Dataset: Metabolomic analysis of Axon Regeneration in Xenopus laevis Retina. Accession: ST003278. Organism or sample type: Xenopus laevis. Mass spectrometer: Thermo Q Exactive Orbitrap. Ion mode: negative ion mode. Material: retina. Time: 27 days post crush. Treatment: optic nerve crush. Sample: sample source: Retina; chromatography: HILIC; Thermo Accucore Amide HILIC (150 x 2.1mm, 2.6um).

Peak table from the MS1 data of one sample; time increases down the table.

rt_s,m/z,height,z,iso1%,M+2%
271,159.8443,3.9e4,-,-,-
271,259.8162,2.6e4,-,-,-
271,196.8108,1.1e4,-,-,-
271,136.9087,6.0e3,-,-,-
271,129.9933,5.7e3,-,-,-
271,181.8991,5.7e3,-,-,-
271,194.1028,5.2e3,-,-,-
271,184.0739,5.0e3,-,-,-
271,215.8680,4.3e3,-,-,-
271,253.8267,4.2e3,-,-,-
271,267.8481,4.2e3,-,-,-
271,163.8460,2.9e3,-,-,-
271,437.6874,2.9e3,-,-,-
271,221.8420,2.8e3,-,-,-
271,469.7125,2.7e3,-,-,-
272,161.8414,4.9e4,-,-,-
272,134.8638,3.9e4,-,-,-
272,190.9278,3.2e4,-,-,-
272,134.8650,2.8e4,-,-,-
272,180.9723,2.8e4,-,-,-
272,170.8700,2.7e4,-,-,-
272,169.8731,2.4e4,-,-,-
272,180.8989,2.3e4,-,-,-
272,163.8385,2.3e4,-,-,-
272,189.9309,2.3e4,-,-,-
272,187.8603,2.1e4,-,-,-
272,179.9020,2.1e4,-,-,-
272,209.8333,1.9e4,-,-,-
272,172.8671,1.9e4,-,-,-
272,248.9604,1.7e4,-,-,-
272,171.8702,1.6e4,-,-,-
272,102.9556,1.3e4,-,-,-
272,189.8574,1.3e4,-,-,-
272,316.9479,1.1e4,-,-,-
272,128.9585,1.1e4,-,-,-
272,174.9553,9.9e3,-,-,-
272,219.8549,9.1e3,-,-,-
272,182.8960,8.1e3,-,-,-
272,221.8520,7.9e3,-,-,-
272,174.0450,6.7e3,-,-,-
272,146.9376,5.8e3,-,-,-
272,176.0420,5.7e3,-,-,-
272,104.9526,5.5e3,-,-,-
272,126.8799,5.3e3,-,-,-
272,439.6842,5.2e3,-,-,-
272,441.6814,5.2e3,-,-,-
272,568.2684,5.1e3,-,-,-
272,258.8189,5.1e3,-,-,-
272,384.9356,4.8e3,-,-,-
272,265.8510,4.8e3,-,-,-
272,256.8218,4.6e3,-,-,-
272,148.9488,4.4e3,-,-,-
272,145.9407,4.4e3,-,-,-
272,264.9344,4.3e3,-,-,-
272,238.9315,4.3e3,-,-,-
272,170.9434,4.2e3,-,-,-
272,135.9119,4.0e3,-,-,-
272,174.8642,3.9e3,-,-,-
272,261.8132,3.8e3,-,-,-
272,118.9296,3.5e3,-,-,-
272,125.8830,3.5e3,-,-,-
272,217.8651,3.4e3,-,-,-
272,203.8438,3.4e3,-,-,-
272,223.8491,3.4e3,-,-,-
272,108.9008,3.4e3,-,-,-
272,128.8769,3.3e3,-,-,-
272,192.9282,3.1e3,-,-,-
272,235.9259,3.1e3,-,-,-
272,168.8747,3.0e3,-,-,-
272,443.6782,2.9e3,-,-,-
272,204.9435,2.8e3,-,-,-
272,332.9220,2.8e3,-,-,-
272,194.9147,2.7e3,-,-,-
272,138.9199,2.6e3,-,-,-
273,123.9010,3.2e3,-,-,-
275,82.9706,5.5e4,-,-,-
275,93.0066,9.0e3,-,-,-
275,92.9267,8.6e3,-,-,-
275,107.9926,7.0e3,-,-,-
275,96.9589,5.2e3,-,-,-
275,94.9238,5.1e3,-,-,-
283,257.8192,4.8e4,-,-,-
283,201.8015,4.6e4,-,-,-
283,255.8221,4.5e4,-,-,-
283,159.8443,3.6e4,-,-,-
283,158.8458,3.4e4,-,-,-
283,132.8668,2.7e4,-,-,-
283,193.8150,2.3e4,-,-,-
283,163.8385,2.2e4,-,-,-
283,134.8638,1.9e4,-,-,-
283,189.9309,1.6e4,-,-,-
283,180.9723,1.1e4,-,-,-
283,189.8574,9.0e3,-,-,-
283,102.9556,8.1e3,-,-,-
283,219.8549,7.4e3,-,-,-
283,128.9585,7.0e3,-,-,-
283,244.9852,5.1e3,-,-,-
283,146.9376,4.8e3,-,-,-
283,203.7985,4.3e3,-,-,-
287,82.9706,5.5e4,-,-,-
287,161.8414,4.0e4,-,-,-
287,190.9278,2.0e4,-,-,-
287,180.8989,1.7e4,-,-,-
287,82.9528,1.7e4,-,-,-
287,259.8163,1.6e4,-,-,-
287,92.0058,1.6e4,-,-,-
287,166.8323,1.4e4,-,-,-
287,92.9267,1.3e4,-,-,-
287,198.8079,9.8e3,-,-,-
287,174.9553,9.1e3,-,-,-
287,94.9238,7.6e3,-,-,-
287,105.0181,7.2e3,-,-,-
287,93.0066,6.7e3,-,-,-
287,439.6842,6.1e3,-,-,-
287,137.0081,6.1e3,-,-,-
287,441.6811,5.8e3,-,-,-
287,316.9480,5.3e3,-,-,-
287,182.8960,5.0e3,-,-,-
287,200.8049,4.6e3,-,-,-
287,104.9526,3.8e3,-,-,-
287,136.9088,3.5e3,-,-,-
287,162.8417,3.2e3,-,-,-
292,255.8221,2.9e4,-,-,-
292,259.8163,1.0e4,-,-,-
293,161.8414,3.2e4,-,-,-
293,257.8192,2.8e4,-,-,-
293,180.9723,2.8e4,-,-,-
293,158.8458,2.7e4,-,-,-
293,170.8700,2.5e4,-,-,-
293,159.8443,2.5e4,-,-,-
293,190.9278,2.0e4,-,-,-
293,248.9604,1.8e4,-,-,-
293,102.9556,1.6e4,-,-,-
293,163.8385,1.4e4,-,-,-
293,92.0057,1.2e4,-,-,-
293,128.9585,9.2e3,-,-,-
293,92.9268,9.0e3,-,-,-
293,316.9479,7.5e3,-,-,-
293,137.0081,7.0e3,-,-,-
293,219.8550,6.9e3,-,-,-
293,104.9526,6.0e3,-,-,-
293,182.8960,5.9e3,-,-,-
293,94.9238,5.6e3,-,-,-
293,105.0181,5.6e3,-,-,-
293,238.9315,3.9e3,-,-,-
297,161.8414,5.5e4,-,-,-
297,158.8458,5.0e4,-,-,-
297,159.8443,4.4e4,-,-,-
297,190.9278,3.1e4,-,-,-
297,163.8385,3.0e4,-,-,-
297,132.8668,2.9e4,-,-,-
297,180.9723,2.5e4,-,-,-
297,180.8989,2.4e4,-,-,-
297,193.8150,2.1e4,-,-,-
297,259.8163,2.0e4,-,-,-
297,134.8638,1.8e4,-,-,-
297,189.9309,1.6e4,-,-,-
297,221.8521,9.4e3,-,-,-
297,137.0081,9.3e3,-,-,-
297,441.6812,9.1e3,-,-,-
297,128.9585,8.9e3,-,-,-
297,126.8799,8.7e3,-,-,-
297,136.8620,8.4e3,-,-,-
297,437.6874,4.4e3,-,-,-
297,140.9118,2.9e3,-,-,-
300,164.9264,6.1e3,-,-,-
300,200.8049,4.3e3,-,-,-
300,258.8190,4.3e3,-,-,-
300,443.6783,4.2e3,-,-,-
300,158.9777,3.6e3,-,-,-
300,119.9458,3.2e3,-,-,-
300,145.9408,3.0e3,-,-,-
300,218.8003,2.6e3,-,-,-
301,257.8192,4.5e4,-,-,-
301,161.8414,4.4e4,-,-,-
301,255.8221,4.2e4,-,-,-
301,159.8443,3.2e4,-,-,-
301,180.9723,3.1e4,-,-,-
301,190.9279,2.7e4,-,-,-
301,166.8323,2.1e4,-,-,-
301,248.9604,2.0e4,-,-,-
301,259.8163,1.4e4,-,-,-
301,189.9309,1.3e4,-,-,-
301,221.8520,1.0e4,-,-,-
301,219.8549,9.6e3,-,-,-
301,316.9479,9.6e3,-,-,-
301,137.0081,9.3e3,-,-,-
301,187.8604,8.4e3,-,-,-
301,170.9434,8.3e3,-,-,-
301,165.8356,6.8e3,-,-,-
301,244.0956,5.0e3,-,-,-
301,93.0066,4.6e3,-,-,-
301,116.0028,2.6e3,-,-,-
304,172.0872,4.0e4,-,-,-
304,82.9706,3.1e4,-,-,-
304,92.9267,1.8e4,-,-,-
304,134.8639,1.5e4,-,-,-
304,94.9238,1.1e4,-,-,-
304,82.9528,9.1e3,-,-,-
304,105.0181,8.9e3,-,-,-
